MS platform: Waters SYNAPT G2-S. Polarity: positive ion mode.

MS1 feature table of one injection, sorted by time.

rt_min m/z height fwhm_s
11.95 404.8464 2.0e4 13
11.95 244.8960 1.7e4 13
11.95 487.9789 1.1e4 30
12.04 283.0184 2.9e5 18
12.04 265.0079 1.0e5 18
12.04 567.1954 5.9e4 23
12.04 305.0001 5.9e4 18
12.04 702.1254 3.9e4 18
12.04 130.0501 3.7e4 18
12.04 368.0219 3.5e4 30
12.04 246.9972 2.7e4 26
12.04 424.9578 1.9e4 18
12.04 320.9739 1.6e4 14
12.04 298.9927 1.4e4 14
12.04 286.9897 1.2e4 18
12.04 120.9664 1.1e4 30
12.10 346.0402 1.3e5 18
12.10 112.0508 4.1e4 23
12.10 177.0328 1.5e4 17
12.10 148.0607 1.5e4 18
12.10 825.4033 1.5e4 18
12.10 231.0429 1.4e4 12
12.10 425.1961 1.2e4 18
12.18 457.1668 4.0e4 17
12.18 189.1596 2.1e4 34
12.18 317.1919 1.8e4 14
12.18 246.0796 1.2e4 34
12.24 299.0130 6.6e4 12
12.24 568.1829 3.2e4 16
12.24 484.2747 2.5e4 30
12.24 422.2230 1.5e4 21
12.24 249.1436 1.2e4 17
12.33 239.1500 4.4e5 12
12.33 428.0353 2.6e5 21
12.33 508.0011 2.5e5 12
12.33 180.0767 1.1e5 12
12.33 529.9820 1.1e5 12
12.33 450.0171 6.0e4 21
12.33 136.0620 5.7e4 16
12.33 812.4047 1.5e4 39
12.33 465.9907 9.5e3 16
12.33 314.9634 8.4e3 17
12.39 283.0184 2.1e5 12
12.39 416.2235 1.5e4 12
12.39 320.9740 1.4e4 12
12.45 427.0934 3.9e4 16
12.45 584.1563 1.8e4 12
12.54 348.0695 6.1e4 18
12.54 657.1202 2.8e4 18
12.54 848.3998 1.4e4 21
12.54 789.3846 1.2e4 30
12.60 613.1575 8.2e6 18
12.60 484.1149 2.1e6 18
12.60 635.1386 1.1e6 18
12.60 355.0732 8.5e5 18
12.60 651.1124 4.5e5 18
12.60 538.1250 3.0e5 18
12.60 595.1463 2.7e5 18
12.60 130.0502 2.1e5 18
12.60 307.0823 1.8e5 18
12.60 409.0833 1.7e5 18
12.60 231.0430 1.2e5 18
12.60 308.0886 9.8e4 18
12.60 550.1250 3.5e4 13
12.60 177.0328 2.9e4 14
12.60 179.0484 2.7e4 14
12.60 654.1125 1.6e4 13
12.68 526.1719 1.0e5 14
12.68 542.1456 4.2e4 14
12.68 486.1797 3.6e4 18
12.68 180.0877 3.5e4 18
12.68 504.1900 2.7e4 18
12.68 604.0218 1.8e4 14
12.75 527.1562 2.9e6 14
12.75 543.1300 1.3e6 17
12.75 508.0005 2.1e4 26
12.75 246.1806 1.3e4 12
12.83 390.1978 1.4e4 21
12.89 130.0864 2.4e4 25
12.89 664.7824 1.5e4 21
13.04 232.0364 1.9e4 14
13.04 151.0865 1.1e4 14
13.04 249.0631 8.9e3 14
13.10 367.1385 1.3e6 12
13.10 104.1075 2.9e5 12
13.10 184.1297 1.6e5 12
13.10 431.2344 1.3e4 14
13.18 184.0735 4.5e6 17
13.18 125.0002 2.8e5 17
13.18 206.0550 6.9e4 17
13.18 222.0288 4.3e4 17
13.18 262.0499 3.6e4 21
13.18 146.9819 3.2e4 17
13.18 166.0629 2.4e4 17
13.18 778.3839 1.2e4 14
13.18 162.9557 8.7e3 21
13.33 812.4104 1.1e4 42
13.39 759.3694 1.4e4 30
13.53 787.2531 1.1e4 17
13.74 783.3793 8.8e3 35
13.82 746.2072 2.6e4 16
13.82 730.2325 1.9e4 16
13.82 842.0523 8.9e3 26
13.89 842.0046 1.0e4 21
13.95 666.2415 4.8e4 16
13.95 704.1972 4.7e4 12
13.95 688.2233 3.4e4 12
13.95 763.1843 3.3e4 16
13.95 839.4015 3.0e4 12
13.95 839.5036 3.0e4 26
13.95 839.3522 2.9e4 16
13.95 799.5271 2.9e4 16
13.95 839.4511 2.7e4 21
13.95 799.3836 2.6e4 25
13.95 839.5497 2.6e4 21
13.95 763.2301 2.5e4 12
13.95 763.1378 2.5e4 16
13.95 839.6001 2.2e4 25
13.95 839.2521 2.1e4 12
13.95 763.3233 1.9e4 30
13.95 799.6201 1.7e4 21
13.95 730.0455 1.5e4 21
13.95 785.7934 1.4e4 25
13.95 763.0519 1.2e4 12
13.95 785.5920 1.1e4 25
13.95 785.9937 1.0e4 30
13.95 763.3541 9.1e3 39
14.03 705.1816 6.3e5 17
14.03 689.2080 5.8e5 17
14.03 808.8984 1.6e4 26
14.03 808.7479 1.5e4 25
14.03 808.7941 1.4e4 21
14.09 808.8406 1.9e4 21
14.09 808.9413 1.5e4 22
14.09 808.9908 9.6e3 30
14.44 761.9847 1.2e4 16
14.53 762.1233 1.1e4 21
14.53 762.2667 1.0e4 21
14.67 791.9014 9.1e3 17
14.88 828.2934 1.0e4 16
14.94 765.0833 8.9e3 38
15.02 770.7291 1.7e4 35
15.02 770.5585 1.2e4 26
15.02 771.0656 1.1e4 17
15.02 660.9122 1.1e4 21
15.02 765.2531 9.9e3 25
15.17 814.4168 9.4e3 47
15.17 814.1435 8.9e3 33
15.23 829.0959 1.3e4 26
15.23 814.0505 9.6e3 21
15.23 746.3774 9.5e3 21
15.23 814.2302 9.4e3 51
15.23 746.2928 8.5e3 21
15.23 746.4596 8.5e3 30
15.31 605.3072 6.1e4 21
15.31 172.1082 1.4e4 21
15.31 298.1866 1.3e4 42
15.37 239.1134 1.2e4 45
15.43 832.2370 8.9e4 29
15.43 404.1736 3.8e4 26
15.43 360.1842 1.9e4 26
15.52 442.1294 1.3e4 24
15.58 203.1503 1.5e5 32
15.58 266.1594 1.5e4 29
15.58 116.0709 1.1e4 38
15.58 158.1290 1.0e4 37
15.86 829.6637 1.5e4 20
15.86 841.6647 1.3e4 29
15.86 815.6485 1.3e4 29
15.86 803.6478 1.2e4 24
15.92 843.6791 1.8e4 29
15.92 817.6641 1.7e4 29
16.00 355.0689 2.1e4 95
16.00 831.6792 1.7e4 29
16.00 281.0505 1.6e4 141
16.00 822.7509 9.5e3 24
16.00 341.0171 8.8e3 91
16.06 845.6950 2.0e4 32
16.06 429.0873 1.1e4 91
16.06 551.5012 9.0e3 36
16.14 824.7662 9.7e3 25
17.02 760.2174 4.2e4 252
17.10 684.2002 6.9e4 236
17.24 761.2173 2.1e4 252
17.30 758.2186 7.3e4 247
17.36 686.1990 3.2e4 243
17.36 612.1804 1.3e4 305
17.58 685.2009 4.2e4 248
18.20 611.1824 1.9e4 292
